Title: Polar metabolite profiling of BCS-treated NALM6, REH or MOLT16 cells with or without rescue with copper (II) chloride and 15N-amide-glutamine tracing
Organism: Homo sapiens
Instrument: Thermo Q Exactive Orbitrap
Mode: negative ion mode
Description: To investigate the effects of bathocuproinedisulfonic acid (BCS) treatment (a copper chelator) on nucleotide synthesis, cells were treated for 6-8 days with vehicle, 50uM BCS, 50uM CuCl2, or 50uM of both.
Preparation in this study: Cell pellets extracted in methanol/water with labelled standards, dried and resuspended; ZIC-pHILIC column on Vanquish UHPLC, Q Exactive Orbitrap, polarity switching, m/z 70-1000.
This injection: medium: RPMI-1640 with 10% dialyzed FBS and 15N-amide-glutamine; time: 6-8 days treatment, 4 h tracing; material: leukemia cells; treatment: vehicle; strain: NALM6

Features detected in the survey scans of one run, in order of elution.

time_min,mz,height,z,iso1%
18.95,412.887,1.8e5,-,-
18.95,70.313,1.5e5,-,-
18.95,294.926,1.4e5,-,-
18.95,295.043,1.4e5,-,-
18.97,394.966,1.1e6,-,-
18.97,122.974,3.1e5,-,-
18.97,825.394,2.8e5,-,-
18.97,288.888,2.4e5,-,-
18.97,388.888,1.9e5,-,-
18.97,306.986,1.9e5,-,-
18.97,754.418,1.5e5,-,-
18.97,417.862,1.3e5,-,-
19.00,897.705,1.6e6,1,17
19.00,116.964,3.5e5,-,-
19.00,392.855,2.9e5,-,-
19.00,79.865,2.9e5,-,-
19.00,219.176,2.6e5,-,-
19.00,271.946,1.5e5,-,-
19.00,547.328,1.4e5,-,-
19.02,684.109,1.4e5,-,-
19.02,230.937,2.1e6,-,-
19.02,633.295,1.0e6,-,-
19.02,983.673,8.7e5,-,-
19.02,124.003,6.0e5,-,-
19.02,228.917,3.7e5,-,-
19.02,335.398,3.6e5,-,-
19.02,803.071,3.1e5,-,-
19.02,99.009,2.9e5,-,-
19.02,102.991,2.1e5,-,-
19.02,293.920,2.1e5,-,-
19.04,507.836,1.3e6,-,-
19.04,620.813,2.0e5,-,-
19.04,825.730,1.7e6,-,-
19.04,950.687,1.2e6,1,23
19.04,802.738,1.2e6,-,-
19.04,228.944,9.9e5,-,-
19.04,560.317,9.2e5,-,-
19.04,228.942,7.5e5,-,-
19.04,400.896,7.1e5,-,-
19.04,334.918,6.7e5,-,-
19.04,878.211,4.9e5,-,-
19.04,150.964,4.6e5,-,-
19.04,375.923,4.5e5,-,-
19.04,162.971,3.7e5,-,-
19.04,103.414,3.1e5,-,-
19.04,356.905,2.9e5,-,-
19.04,165.021,2.6e5,-,-
19.04,590.816,2.6e5,-,-
19.04,335.056,2.3e5,-,-
19.04,648.119,2.3e5,-,-
19.04,76.200,2.1e5,-,-
19.04,400.904,2.1e5,-,-
19.04,478.858,2.0e5,-,-
19.04,268.940,1.9e5,-,-
19.04,359.892,1.8e5,-,-
19.04,83.726,1.8e5,-,-
19.04,364.880,1.7e5,-,-
19.04,85.752,1.6e5,-,-
19.04,687.280,1.6e5,-,-
19.04,540.822,1.5e5,-,-
19.04,614.301,1.4e5,-,-
19.06,453.851,2.4e6,1,8
19.06,336.901,1.9e6,-,-
19.06,526.829,1.8e6,1,13
19.06,633.796,5.6e5,-,-
19.06,286.891,4.9e5,-,-
19.06,696.772,4.3e5,-,-
19.06,378.887,3.6e5,-,-
19.06,243.980,2.8e5,-,-
19.06,440.893,1.8e5,-,-
19.06,440.836,1.4e5,-,-
19.07,272.922,1.9e6,-,-
19.07,394.965,1.2e6,-,-
19.07,732.092,1.1e6,-,-
19.07,654.789,8.1e5,-,-
19.07,190.945,7.9e5,-,-
19.07,164.979,6.9e5,-,-
19.07,156.956,6.6e5,-,-
19.07,134.975,6.4e5,-,-
19.07,944.020,5.7e5,-,-
19.07,580.313,5.7e5,2,83
19.07,163.016,5.5e5,-,-
19.07,454.352,5.5e5,2,36
19.07,334.880,5.5e5,-,-
19.07,246.899,4.8e5,-,-
19.07,257.982,4.7e5,-,-
19.07,760.753,4.0e5,-,-
19.07,73.978,3.0e5,-,-
19.07,403.878,2.5e5,-,-
19.07,481.888,2.4e5,-,-
19.07,601.807,2.0e5,-,-
19.07,349.390,1.9e5,-,-
19.07,228.951,1.8e5,-,-
19.07,388.888,1.7e5,-,-
19.07,146.988,1.7e5,-,-
19.07,241.923,1.7e5,-,-
19.07,661.450,1.5e5,-,-
19.07,600.818,1.5e5,-,-
19.07,322.888,1.3e5,-,-
19.09,686.278,8.0e5,-,-
19.09,270.929,6.4e5,-,-
19.09,420.865,3.3e5,-,-
19.09,270.943,2.4e6,-,-
19.09,652.790,2.3e6,-,-
19.09,877.708,2.2e6,-,-
19.09,310.936,2.0e6,1,9
19.09,309.951,2.0e6,1,7
19.09,277.925,1.9e6,-,-
19.09,376.907,1.8e6,-,-
19.09,163.965,1.6e6,-,-
19.09,164.966,1.4e6,-,-
19.09,416.900,1.4e6,-,-
19.09,789.405,1.3e6,-,-
19.09,171.962,1.2e6,-,-
19.09,860.047,1.2e6,-,-
19.09,970.683,1.0e6,-,-
19.09,190.956,1.0e6,-,-
19.09,719.264,1.0e6,-,-
19.09,162.954,9.9e5,-,-
19.09,228.921,9.8e5,-,-
19.09,739.260,9.0e5,2,46
19.09,482.872,8.6e5,-,-
19.09,772.245,8.4e5,2,60
19.09,547.829,8.4e5,-,-
19.09,343.897,8.0e5,-,-
19.09,237.933,7.9e5,-,-
19.09,895.370,7.7e5,-,-
19.09,873.379,6.2e5,-,-
19.09,294.887,5.9e5,-,-
19.09,163.995,4.6e5,-,-
19.09,180.928,4.2e5,-,-
19.09,522.864,4.2e5,-,-
19.09,838.392,4.0e5,-,-
19.09,211.954,3.6e5,-,-
19.09,122.965,3.6e5,-,-
19.09,182.990,3.3e5,-,-
19.09,984.175,2.9e5,-,-
19.09,588.836,2.8e5,-,-
19.09,246.943,2.7e5,-,-
19.09,244.964,2.6e5,-,-
19.09,384.876,2.4e5,-,-
19.09,120.974,2.3e5,-,-
19.09,383.889,2.1e5,-,-
19.09,82.087,2.0e5,-,-
19.09,257.922,1.6e5,-,-
19.11,294.918,3.7e5,-,-
19.11,449.862,2.8e5,-,-
19.11,567.831,1.4e5,-,-
19.12,844.722,2.4e6,1,20
19.12,203.988,2.1e6,-,-
19.12,908.707,1.9e6,-,-
19.12,189.944,1.5e6,-,-
19.12,296.908,1.5e6,-,-
19.12,484.851,1.2e6,-,-
19.12,666.282,1.2e6,2,56
19.12,362.892,9.8e5,-,-
19.12,767.414,9.2e5,-,-
19.12,792.243,7.5e5,2,71
19.12,91.640,6.8e5,-,-
19.12,508.836,6.5e5,-,-
19.12,548.830,6.2e5,-,-
19.12,898.206,5.6e5,-,-
19.12,124.003,5.4e5,-,-
19.12,185.977,4.7e5,-,-
19.12,527.331,3.5e5,-,-
19.12,860.381,3.4e5,-,-
19.12,719.096,3.4e5,-,-
19.12,411.885,3.3e5,-,-
19.12,692.783,3.2e5,-,-
19.12,82.973,3.1e5,-,-
19.12,909.034,3.0e5,-,-
19.12,401.078,2.5e5,-,-
19.12,76.200,2.1e5,-,-
19.12,759.761,1.9e5,-,-
19.12,367.907,1.9e5,-,-
19.12,73.728,1.8e5,-,-
19.12,294.926,1.7e5,-,-
19.12,336.892,1.3e5,-,-
19.14,480.854,1.2e6,-,-
19.14,653.796,3.0e5,-,-
19.14,489.854,2.7e5,-,-
19.14,408.884,2.6e5,-,-
19.14,271.938,1.8e5,-,-
19.14,401.370,2.5e6,-,-
19.14,96.988,2.5e6,-,-
19.14,82.975,1.5e6,-,-
19.14,256.927,1.2e6,-,-
19.14,864.719,1.1e6,-,-
19.14,613.299,1.1e6,-,-
19.14,754.083,9.8e5,-,-
19.14,295.406,9.7e5,-,-
19.14,838.057,9.2e5,-,-
19.14,683.440,8.2e5,-,-
19.14,825.228,7.6e5,-,-
19.14,199.956,6.5e5,-,-
19.14,165.975,5.4e5,-,-
19.14,468.856,5.3e5,-,-
19.14,305.920,4.5e5,-,-
19.14,931.193,4.4e5,-,-
19.14,79.865,4.1e5,-,-
19.14,315.402,4.0e5,2,61
19.14,387.879,3.3e5,-,-
19.14,683.775,3.1e5,-,-
19.14,345.913,2.6e5,-,-
19.14,673.796,2.5e5,-,-
19.14,386.881,2.5e5,-,-
19.14,91.638,2.5e5,-,-
19.14,283.912,2.5e5,-,-
19.14,101.990,2.3e5,-,-
19.14,200.959,2.2e5,-,-
19.14,161.977,2.2e5,-,-
19.14,239.949,2.0e5,-,-
19.14,438.866,1.9e5,-,-
19.14,187.957,1.9e5,-,-
19.14,697.106,1.8e5,-,-
19.14,394.853,1.7e5,-,-
19.14,655.291,1.6e5,-,-
19.14,227.949,1.6e5,-,-
19.14,271.946,1.6e5,-,-
19.14,399.885,1.4e5,-,-
19.14,439.864,1.4e5,-,-
19.14,389.877,1.3e5,-,-
19.17,758.754,1.4e6,-,-
19.17,296.919,8.2e5,-,-
19.17,826.732,7.0e5,-,-
19.17,402.884,6.3e5,-,-
19.17,845.224,5.1e5,-,-
19.17,124.973,5.1e5,-,-
19.17,646.790,2.2e5,-,-
19.17,253.928,2.2e5,-,-
19.17,458.828,2.1e5,-,-
19.17,225.970,2.1e5,-,-
19.17,100.219,2.0e5,-,-
19.17,363.887,1.9e5,-,-
19.17,574.821,1.9e5,-,-
19.17,248.896,1.8e5,-,-
19.17,354.893,1.8e5,-,-
19.17,295.042,1.6e5,-,-
19.17,388.888,1.5e5,-,-
19.17,334.930,1.3e5,-,-
19.18,297.915,1.3e5,-,-
19.19,162.906,5.8e5,-,-
19.19,228.840,4.8e5,-,-
19.19,188.931,4.6e5,-,-
19.19,188.871,2.8e5,-,-
19.19,334.733,2.6e5,3,58
19.19,400.654,2.5e5,-,-
19.19,294.768,2.5e5,-,-
19.19,122.933,2.5e5,-,-
19.19,417.862,1.8e5,-,-
19.19,70.313,1.8e5,-,-
19.19,230.948,1.6e5,-,-
19.21,966.012,3.4e5,-,-
19.21,306.922,3.4e5,-,-
19.21,122.965,3.3e5,-,-
19.21,162.971,3.2e5,-,-
19.21,100.002,3.0e5,-,-
19.21,860.716,2.8e5,-,-
19.21,171.140,1.8e5,-,-
19.24,228.923,8.1e5,-,-
19.24,123.972,7.1e5,-,-
19.24,229.024,4.4e5,-,-
19.24,825.394,2.9e5,-,-
19.24,123.005,2.6e5,-,-
19.24,895.703,2.4e5,-,-
19.24,295.037,2.4e5,-,-
19.24,874.047,2.1e5,-,-
19.24,189.009,1.9e5,-,-
19.24,146.989,1.8e5,-,-
19.24,98.025,1.7e5,-,-
19.24,283.912,1.6e5,-,-
19.24,419.867,1.3e5,-,-
19.26,294.890,4.4e5,-,-
19.26,228.843,2.9e5,-,-
19.26,228.948,2.6e5,-,-
19.26,389.877,1.8e5,-,-
19.26,243.920,1.8e5,-,-
19.28,334.737,1.8e5,-,-
19.28,294.772,1.4e5,-,-
19.28,400.659,1.4e5,-,-
19.29,162.906,4.6e5,-,-
19.29,873.713,2.3e5,-,-
19.29,356.904,1.4e5,-,-
19.31,394.966,1.4e6,-,-
19.31,257.982,4.9e5,-,-
19.31,944.021,3.0e5,-,-
19.31,228.917,2.9e5,-,-
19.31,372.894,2.3e5,-,-
19.31,102.991,2.0e5,-,-
19.31,697.105,2.0e5,-,-
19.31,211.954,1.8e5,-,-
19.31,416.947,1.5e5,-,-
19.31,396.961,1.3e5,-,-
19.33,838.726,2.0e5,-,-
19.36,99.009,3.3e5,-,-
19.36,163.018,3.2e5,-,-
19.36,122.965,2.4e5,-,-
19.36,162.971,2.1e5,-,-
19.36,754.418,1.3e5,-,-
19.38,817.399,1.8e5,-,-
19.38,878.707,1.7e5,-,-
19.38,931.025,1.4e5,-,-
19.40,395.969,1.9e5,-,-
19.41,257.982,3.8e5,-,-
19.41,162.907,2.9e5,-,-
19.41,200.959,2.5e5,-,-
19.41,122.974,2.2e5,-,-
19.41,122.933,1.5e5,-,-
19.41,767.748,1.3e5,-,-
19.43,825.060,2.2e5,-,-
19.43,979.343,1.8e5,-,-
19.46,984.173,1.5e5,2,73
19.46,909.368,1.3e5,-,-
19.48,122.965,1.4e5,-,-
19.51,944.690,1.4e5,-,-
19.53,257.982,1.4e6,1,13
19.53,306.986,6.0e5,-,-
19.53,416.948,3.3e5,-,-
19.53,900.694,2.0e5,-,-
19.53,456.940,1.6e5,-,-
19.55,799.727,2.7e5,1,30
19.55,852.711,2.7e5,1,19
19.55,885.695,2.4e5,-,-
19.55,832.713,2.4e5,-,-
19.55,843.382,2.1e5,-,-
19.55,737.417,1.8e5,-,-
19.55,830.051,1.5e5,-,-
19.55,794.729,1.4e5,-,-
19.57,620.785,3.5e5,1,17
19.57,693.763,3.4e5,-,-
19.58,673.767,4.4e5,1,13
19.58,726.749,4.1e5,1,15
19.58,640.781,3.8e5,1,15
19.58,779.731,3.7e5,-,-
19.58,746.745,3.5e5,-,-
19.58,946.664,3.3e5,-,-
19.58,905.692,2.3e5,-,-
19.58,567.802,2.2e5,1,12
19.58,587.798,2.1e5,1,17
19.58,461.838,1.5e5,-,-
19.60,408.855,6.9e5,1,12
19.60,355.873,6.3e5,1,11
19.60,628.772,5.9e5,1,20
19.60,840.700,5.7e5,-,-
19.60,375.870,5.3e5,1,11
19.60,734.736,4.8e5,-,-
19.60,681.754,2.4e5,1,28
19.60,701.750,2.1e5,-,-
19.60,754.731,2.1e5,-,-
19.60,787.717,1.8e5,-,-
19.60,807.714,1.7e5,-,-
19.62,522.807,5.6e5,1,8
19.62,562.800,3.5e5,-,-
19.62,648.768,1.8e5,1,25
19.62,595.786,1.6e5,1,25
19.63,416.843,2.1e6,1,6
19.63,456.835,9.4e5,1,5
19.63,99.009,3.2e5,-,-
19.63,856.674,2.8e5,-,-
19.63,962.639,2.2e5,-,-
19.63,284.899,2.1e5,-,-
19.63,709.737,1.8e5,-,-
19.63,575.789,1.6e5,1,20
19.63,603.773,1.5e5,1,40
19.63,762.718,1.3e5,-,-
19.65,350.871,1.9e6,1,4
19.65,636.759,2.2e5,1,22
19.65,383.857,1.8e5,1,29
19.65,689.741,1.6e5,1,32
19.65,644.746,3.3e5,1,22
19.65,363.860,2.8e5,1,15
19.65,578.774,2.6e5,1,7
19.65,750.709,2.5e5,-,-
19.65,697.727,1.8e5,1,24
19.65,978.612,1.7e5,-,-
19.67,424.830,2.8e5,1,39
19.67,652.733,1.4e5,1,34
19.68,472.809,6.0e5,1,5
19.68,538.781,4.2e5,1,9
19.68,660.720,3.2e5,1,24
19.68,872.649,2.1e5,-,-
19.68,766.683,2.0e5,-,-
19.68,594.748,1.9e5,1,5
19.68,371.847,1.7e5,1,24
19.68,888.621,1.5e5,-,-
19.70,432.816,1.2e6,1,10
19.70,485.799,1.5e5,1,20
19.70,440.804,1.9e5,1,47
19.70,782.658,1.8e5,-,-
19.70,493.786,1.5e5,1,26
19.72,366.845,1.2e6,-,-
19.72,676.693,1.9e5,1,30
19.72,610.722,1.4e5,-,-
19.73,326.852,2.1e6,1,5
19.73,448.791,9.4e5,1,7
19.73,206.912,4.7e5,-,-
19.73,488.783,4.6e5,1,6
19.73,554.755,3.3e5,1,10
19.73,368.842,1.9e5,-,-
19.73,798.632,1.5e5,-,-
19.75,570.729,2.8e5,1,11
19.75,692.668,1.6e5,-,-
19.75,82.975,1.5e5,-,-
19.75,205.918,1.4e5,-,-
19.78,382.819,1.1e6,1,5
19.78,504.757,3.5e5,1,10
19.78,708.641,1.7e5,-,-
19.80,586.703,2.6e5,1,13
19.83,98.949,1.3e5,-,-
